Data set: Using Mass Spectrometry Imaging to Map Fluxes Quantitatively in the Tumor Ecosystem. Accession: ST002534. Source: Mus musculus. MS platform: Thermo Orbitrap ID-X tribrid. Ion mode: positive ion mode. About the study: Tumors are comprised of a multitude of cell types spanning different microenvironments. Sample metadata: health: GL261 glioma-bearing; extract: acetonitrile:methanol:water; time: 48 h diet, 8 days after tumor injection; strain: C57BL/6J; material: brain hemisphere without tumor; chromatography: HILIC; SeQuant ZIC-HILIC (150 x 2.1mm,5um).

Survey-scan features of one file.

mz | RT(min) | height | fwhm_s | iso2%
160.034 | 5.08 | 3.1e3 | 11 | -
362.121 | 5.12 | 2.8e4 | 8 | -
190.143 | 5.12 | 1.5e4 | 8 | -
153.059 | 5.12 | 1.1e4 | 10 | -
588.110 | 5.12 | 1.1e4 | 11 | -
291.021 | 5.12 | 1.1e4 | 10 | -
176.971 | 5.12 | 6.8e3 | 11 | -
325.035 | 5.12 | 5.7e3 | 11 | -
95.013 | 5.12 | 5.2e3 | 8 | -
224.055 | 5.12 | 4.9e3 | 8 | -
198.149 | 5.12 | 3.3e3 | 15 | -
122.071 | 5.12 | 2.3e3 | 19 | -
269.040 | 5.15 | 5.7e4 | 11 | -
114.066 | 5.15 | 5.6e4 | 83 | -
100.076 | 5.15 | 2.1e4 | 13 | -
98.983 | 5.15 | 1.5e4 | 13 | -
242.066 | 5.15 | 1.3e4 | 11 | -
193.082 | 5.15 | 1.0e4 | 11 | -
106.052 | 5.15 | 9.6e3 | 15 | -
153.040 | 5.15 | 9.6e3 | 8 | -
347.017 | 5.15 | 6.6e3 | 10 | -
151.096 | 5.15 | 5.9e3 | 19 | -
103.131 | 5.15 | 5.3e3 | 15 | -
450.991 | 5.15 | 5.0e3 | 8 | -
264.048 | 5.15 | 4.9e3 | 10 | -
97.076 | 5.15 | 2.7e3 | 17 | -
258.109 | 5.18 | 2.0e4 | 13 | -
257.124 | 5.18 | 1.8e4 | 11 | -
234.108 | 5.18 | 8.4e3 | 13 | -
109.076 | 5.18 | 6.3e3 | 8 | -
115.050 | 5.18 | 5.4e3 | 15 | -
138.055 | 5.18 | 4.5e3 | 15 | -
132.065 | 5.18 | 3.6e3 | 48 | -
124.039 | 5.18 | 2.8e3 | 8 | -
201.016 | 5.21 | 6.3e4 | 11 | -
153.060 | 5.21 | 5.4e4 | 10 | -
190.144 | 5.21 | 4.6e4 | 10 | -
100.076 | 5.21 | 3.7e4 | 8 | -
231.167 | 5.21 | 3.0e4 | 6 | -
153.041 | 5.21 | 2.9e4 | 8 | -
